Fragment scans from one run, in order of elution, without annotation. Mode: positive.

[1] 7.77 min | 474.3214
89.0581	6
90.9746	3
97.1033	3
99.1209	5
127.1070	2
133.0883	7
153.0033	3
171.0615	4
177.1187	2
184.2135	3
186.1230	2
201.1481	3
245.0366	3
277.0984	3
309.2809	4
337.1706	3
362.8403	2
424.4112	2
433.2053	3
452.7914	3
463.3168	4
463.3526	4
463.8226	3
471.3235	5
471.8156	9
472.3560	3
472.4250	3
474.3170	100

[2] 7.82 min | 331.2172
113.0822	5
131.0896	7
141.1730	6
145.0204	6
154.0560	17
161.0074	6
167.0607	14
175.0300	8
176.0731	6
187.0321	5
189.0424	6
190.0472	7
197.0737	10
198.0852	9
219.0588	11
233.0670	6
237.0646	10
240.2654	5
251.0853	7
263.0795	14
267.0575	6
271.2463	8
277.1004	6
281.0871	4
301.1687	8
307.1021	5
311.2946	26
331.2150	100

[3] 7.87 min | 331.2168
96.0153	7
119.9541	2
145.0583	9
176.0184	8
176.0779	10
182.1527	12
189.0428	19
189.0743	17
190.0422	9
195.2056	8
198.0834	49
200.0795	11
207.0514	11
208.0589	7
218.0463	11
219.0531	15
225.0317	6
236.2098	8
237.0676	11
289.2466	2
295.2849	7
300.6920	3
307.1033	14
308.1116	6
311.2935	24
311.8808	6
312.2995	6
331.2149	100

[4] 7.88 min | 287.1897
132.0458	22
145.0198	10
145.0534	8
154.0583	100
211.1588	4
219.0568	15
233.0754	9
239.0676	7
240.9267	10
263.0793	47
265.0352	3
268.9057	7
281.0898	19
285.3025	6
287.1874	64

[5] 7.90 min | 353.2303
135.1152	12
167.0678	13
170.1432	17
180.1816	9
187.0258	16
188.9215	9
190.0458	15
219.0635	19
220.0947	2
245.2238	14
251.0760	3
264.0875	8
272.1596	18
311.3048	19
312.2990	21
331.2994	15
337.2131	11
349.3138	8
353.2305	100

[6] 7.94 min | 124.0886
123.0891	21
124.0876	100
124.1363	2

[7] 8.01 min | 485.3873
94.0656	3
196.1292	2
211.0650	4
217.1463	3
231.0485	3
327.1996	2
360.8421	2
438.8389	2
476.3729	3
483.3642	100

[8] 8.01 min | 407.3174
291.6885	8
337.4017	2
405.2555	3
405.2986	5
407.3133	100

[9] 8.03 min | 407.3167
172.9911	6
219.0575	5
239.1534	7
243.2063	7
305.3802	5
309.1479	5
311.2865	5
349.1102	6
352.8218	6
355.2121	6
359.8520	3
405.2008	5
405.2651	6
405.2881	4
407.3114	100

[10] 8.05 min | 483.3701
123.1203	3
183.1249	3
188.2441	2
240.8783	3
261.1854	3
317.1858	4
341.0481	3
342.8387	5
394.8434	3
436.2225	3
436.8549	4
439.8336	3
448.2122	3
463.3243	2
464.3497	3
476.2531	2
480.3865	3
480.8178	4
481.2227	3
481.2576	3
481.3514	93
481.8246	3
483.3652	100

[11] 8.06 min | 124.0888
123.0967	12
124.0428	11
124.0856	100

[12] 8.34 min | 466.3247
85.1027	65
97.1060	77
155.1844	76
210.1141	100
283.1726	54
314.1320	33
325.1122	95
333.1889	43
341.3360	48
395.4364	52
400.8314	59
405.3159	35
420.7350	76
437.2361	46
446.2987	65
455.8088	73
463.3572	34
463.8147	57
464.4267	40

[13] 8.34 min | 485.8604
89.0587	51
124.0811	18
133.0890	21
165.1431	15
177.1074	14
232.1322	20
253.0021	14
254.1364	19
283.1724	21
297.3283	14
333.1882	17
342.3401	14
343.2221	23
351.2002	39
351.6975	19
352.2220	22
377.2135	21
385.3689	14
387.2298	14
411.3090	17
415.2423	16
424.7600	17
430.3041	20
463.2446	20
477.8503	22
478.3709	20
481.2556	51
483.3612	100

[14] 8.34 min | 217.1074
175.0735	6
180.8737	8
203.0381	18
217.1059	100

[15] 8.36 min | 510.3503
103.0773	17
125.1364	13
173.1310	18
179.1830	8
189.0943	10
228.2339	12
228.2644	14
243.2138	14
257.2900	12
270.2404	29
280.2644	8
298.2453	10
301.8864	11
312.3020	16
379.2772	12
381.3335	10
400.8656	8
424.7023	10
428.8334	18
439.3109	14
446.8492	13
450.8487	17
472.6510	10
490.4447	8
495.3040	10
507.7832	14
508.4843	8
510.3451	100

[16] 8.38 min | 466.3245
136.8720	20
191.1062	79
298.8860	100
347.1678	53
377.2147	99
383.3706	47
399.1960	53
427.3074	53
448.8237	58
449.8528	46
455.3174	78
457.3394	92
462.7313	47
463.3403	26
464.3977	80

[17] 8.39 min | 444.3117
96.0884	11
147.1126	10
162.9117	8
193.1636	13
226.9546	10
260.1776	10
260.9370	10
278.0869	2
290.8733	12
301.8844	8
302.8573	9
308.1656	8
310.2192	11
338.3328	9
363.3149	8
391.1136	13
396.2693	9
418.8261	11
437.2386	13
444.3069	100

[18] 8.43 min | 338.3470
165.1644	30
242.8501	15
257.1076	12
321.3011	26
321.7580	7
338.3436	100

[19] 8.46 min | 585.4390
107.0847	11
310.2817	9
311.2573	7
328.1701	3
362.8077	8
367.3720	9
392.8253	6
416.2397	6
417.3431	6
443.0129	3
471.3310	5
499.7931	9
522.8002	6
548.6843	5
548.8012	7
565.5491	5
582.4497	11
582.8286	7
582.8992	16
583.0671	2
583.4123	79
583.5413	3
585.4416	100

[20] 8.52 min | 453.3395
121.1001	5
122.9448	2
187.0350	3
248.1470	4
249.1435	4
255.0800	1
257.9581	2
282.9662	1
302.2770	4
337.7440	1
415.3540	2
431.9542	2
436.2959	3
449.8535	1
451.3367	20
451.3778	1
453.3331	100

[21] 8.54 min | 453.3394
121.1006	32
217.1620	20
226.9552	16
231.2061	23
278.9022	22
280.9589	20
284.8133	9
325.1548	38
327.0821	20
408.8399	17
410.8145	22
432.4088	24
451.2383	25
451.3442	100

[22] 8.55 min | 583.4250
105.0699	6
113.1360	8
121.0638	5
165.0640	5
178.0917	3
215.0939	3
229.0431	3
240.1145	6
241.1205	5
242.8466	3
276.2723	4
299.1551	4
352.2495	4
383.2881	4
389.3833	2
447.2594	3
451.2652	4
451.2841	4
488.3138	3
514.4108	5
518.8043	4
526.3345	3
579.0877	3
580.4570	97
580.5466	4
581.3979	5
581.4586	81
583.4193	100

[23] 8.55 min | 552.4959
77.0221	75
144.0665	52
174.9528	55
179.1227	45
188.1024	59
190.9030	47
195.1218	49
226.9160	49
263.2324	51
278.2566	54
313.1394	54
341.3333	63
430.8016	47
438.8532	49
458.8006	43
472.9770	66
491.8009	52
509.2657	56
527.9941	49
528.6370	70
534.4893	100
535.4602	100
535.5101	49
535.6035	48
537.0108	87
549.0194	63
550.4315	82
550.8318	96

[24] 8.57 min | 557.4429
80.9524	3
143.1079	3
226.2133	5
227.2055	11
240.9108	3
261.0510	2
290.1389	4
312.8878	3
333.2445	2
335.9135	5
350.9790	2
360.7975	2
360.8258	2
362.7556	4
372.2877	3
377.3156	2
415.2709	2
446.7830	2
475.3111	2
477.8266	2
490.9880	2
520.7341	3
522.4826	2
541.5048	2
550.9133	4
555.4073	4
555.4324	4
557.4363	100

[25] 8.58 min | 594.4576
95.0836	19
121.1017	15
162.0915	17
173.1360	16
202.1629	14
227.2010	19
241.1440	18
259.1524	21
272.1542	15
283.2635	22
290.1610	17
292.1621	23
297.2798	26
301.1613	17
303.1772	17
309.2770	19
393.3182	15
425.1667	17
431.3490	18
441.2097	24
470.3127	26
536.4126	16
554.9688	24
569.3430	17
591.8394	18
592.3714	18
592.5065	28
594.4514	100

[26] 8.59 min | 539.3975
89.0625	3
179.1163	2
187.1070	3
249.1981	3
282.2739	3
299.2994	2
336.8589	2
344.3086	2
358.8212	1
395.2331	2
395.3513	1
415.3416	1
471.3854	2
477.4234	1
493.3729	3
522.4899	2
523.4709	1
536.3180	2
536.3723	3
536.4254	38
536.8659	2
537.2938	3
537.4262	27
537.4789	3
537.7865	2
539.3909	100

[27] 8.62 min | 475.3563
171.1056	26
173.0092	32
196.0380	28
233.1926	6
241.1811	21
247.9021	22
274.2184	25
285.8117	16
296.0748	15
311.2078	22
311.2950	93
312.2797	17
335.0324	6
344.8126	31
356.1425	7
362.8175	22
366.8036	17
395.8702	22
431.8632	28
472.3513	18
473.2831	23
473.3319	16
473.4396	15
475.3531	100

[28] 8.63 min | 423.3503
165.1274	4
195.0776	4
218.9481	4
222.9043	4
223.9005	5
240.9095	11
260.8962	6
310.3090	3
360.8643	6
361.8445	4
378.8482	2
396.7802	3
421.3075	1
423.3449	100

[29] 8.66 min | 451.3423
82.9455	8
90.9762	4
148.9558	1
254.8446	6
267.1595	4
320.8149	4
331.2013	5
373.2118	3
404.8277	5
412.4081	3
415.1869	2
426.2504	4
431.3503	7
434.2975	4
448.3758	3
449.3467	12
451.3396	100

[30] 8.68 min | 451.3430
80.9491	55
257.9642	30
329.2329	27
345.2767	38
348.8184	30
363.7594	35
429.2685	12
441.7914	40
449.3091	19
449.3655	100

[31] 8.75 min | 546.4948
116.0807	21
124.1228	21
199.1651	18
206.1470	14
227.1989	15
244.1389	20
250.2652	17
256.1732	15
266.2487	15
283.2835	15
286.0226	27
298.2718	50
318.2781	16
328.2856	17
334.2768	37
335.2714	15
403.2177	28
409.3271	17
481.7669	16
498.5980	18
498.7946	16
527.4430	16
543.5575	20
544.2308	15
544.3706	32
544.4731	13
544.8768	37
546.4896	100

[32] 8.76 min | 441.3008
123.1145	100
222.9096	46
226.9535	43
240.8839	84
305.1591	47
320.8535	64
360.8586	83
384.1384	54
399.3895	57
435.6873	34
436.8389	30
438.4348	40
439.2657	58
439.3468	82

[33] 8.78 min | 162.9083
91.0539	37
126.1523	16
133.9839	97
162.9085	100

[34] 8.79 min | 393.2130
241.0466	23
268.1418	13
302.6796	4
358.3224	14
373.8144	8
391.1970	13
391.3081	8
393.2126	100

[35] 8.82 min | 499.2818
173.1345	10
226.9619	14
283.9002	11
285.8140	15
286.2662	5
303.7475	2
322.8696	14
360.8466	10
420.8207	8
430.9299	11
436.8693	14
438.8389	14
456.3306	10
478.7867	3
478.8578	2
483.7433	8
492.3284	6
496.2179	12
496.3630	6
497.3849	25
497.6790	5
499.2809	100

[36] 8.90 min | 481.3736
154.1248	24
175.1640	31
208.9919	26
221.1932	17
243.9479	20
284.9175	26
300.8943	6
302.1278	5
308.2260	34
340.8865	15
345.2387	34
420.8098	22
422.2296	22
432.3908	18
443.2080	26
448.6852	3
460.7691	18
461.3875	20
462.4192	13
479.3696	96
479.4347	24
481.3693	100

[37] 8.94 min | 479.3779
207.1730	10
254.0428	7
257.2117	14
308.1082	15
320.8734	12
339.8687	8
362.8298	10
365.1663	10
401.2506	7
476.2923	8
477.2914	18
479.3739	100

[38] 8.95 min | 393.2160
90.9749	11
158.9666	4
202.8931	5
276.0081	15
322.2501	34
322.8194	12
323.2632	14
370.8080	9
391.1481	3
391.2407	9
391.3154	15
393.2109	100

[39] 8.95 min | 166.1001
83.0598	35
106.9061	22
108.0825	44
124.0866	60
125.0914	30
166.0984	100

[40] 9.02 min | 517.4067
298.2651	3
308.8298	3
382.8354	2
387.9498	3
423.9190	2
479.3895	3
492.7657	1
514.2700	2
515.3705	10
515.4900	1
515.8678	1
517.3992	100

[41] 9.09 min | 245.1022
107.9694	25
202.8554	3
222.9429	17
226.1734	18
245.1011	100

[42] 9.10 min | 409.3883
81.0671	10
83.0892	12
95.0878	23
109.1027	19
121.1260	11
131.0845	17
132.9906	13
135.1193	15
137.1305	10
149.1357	25
150.1387	15
160.1170	11
163.1476	12
171.1212	11
175.1419	15
179.1836	14
184.8878	13
187.1483	22
188.1526	11
189.1617	23
203.1712	10
216.9220	10
217.2029	15
244.2176	11
273.2542	10
353.3187	29
363.8239	10
409.3849	100

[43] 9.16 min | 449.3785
94.0656	29
254.7703	4
268.8584	27
340.8415	17
401.8141	25
404.7172	40
433.4062	20
442.3216	19
447.2871	100
447.3538	82
449.3723	74

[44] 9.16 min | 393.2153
348.0553	100

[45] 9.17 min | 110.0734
101.0137	46
110.0727	100

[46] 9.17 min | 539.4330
103.0755	9
109.0999	9
158.9736	10
180.1490	7
248.1571	11
253.8217	4
253.9789	4
264.2717	6
268.1220	7
282.2765	33
283.2599	10
300.3027	6
307.1741	3
327.2518	5
403.1601	6
406.1034	9
470.8156	6
476.7806	7
482.7578	9
500.4728	2
511.2129	4
522.4868	9
536.5027	15
536.8354	7
537.3796	6
537.4261	8
537.5309	19
539.4283	100

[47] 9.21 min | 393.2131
226.9511	18
278.8994	12
331.1768	11
391.1926	11
393.2090	100

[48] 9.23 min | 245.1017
106.9550	100
158.9650	47
204.0860	61

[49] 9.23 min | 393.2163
90.9767	14
158.9718	18
215.9082	4
226.9568	7
226.9934	1
327.0537	1
327.1530	1
391.1868	8
393.2119	100

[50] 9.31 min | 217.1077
80.9482	11
188.1144	5
200.9205	7
217.1038	100

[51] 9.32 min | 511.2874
101.0966	4
142.9386	100
143.9413	4
144.9345	5
158.9692	5
160.9490	7
242.1499	4
262.8716	4
264.2768	5
274.1740	2
274.2125	4
282.2800	5
284.2573	4
300.8846	3
300.9825	3
301.1602	3
302.8526	4
340.9748	5
353.1320	10
361.8475	5
371.1762	3
380.7885	3
416.8896	4
463.9297	3
484.8690	2
507.3960	5
509.4053	7
511.2804	21

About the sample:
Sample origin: Homo sapiens
Acquired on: maXis
Study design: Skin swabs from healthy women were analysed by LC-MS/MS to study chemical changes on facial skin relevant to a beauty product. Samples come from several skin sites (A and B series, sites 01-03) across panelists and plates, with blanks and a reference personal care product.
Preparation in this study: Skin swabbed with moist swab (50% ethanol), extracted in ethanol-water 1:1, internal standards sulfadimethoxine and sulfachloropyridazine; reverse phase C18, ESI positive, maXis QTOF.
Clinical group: healthy
Material: facial skin swab
Extract: ethanol-water 1:1
Method: C18 reverse phase, ESI positive, maXis
Dataset: Shiseido skin samples
Repository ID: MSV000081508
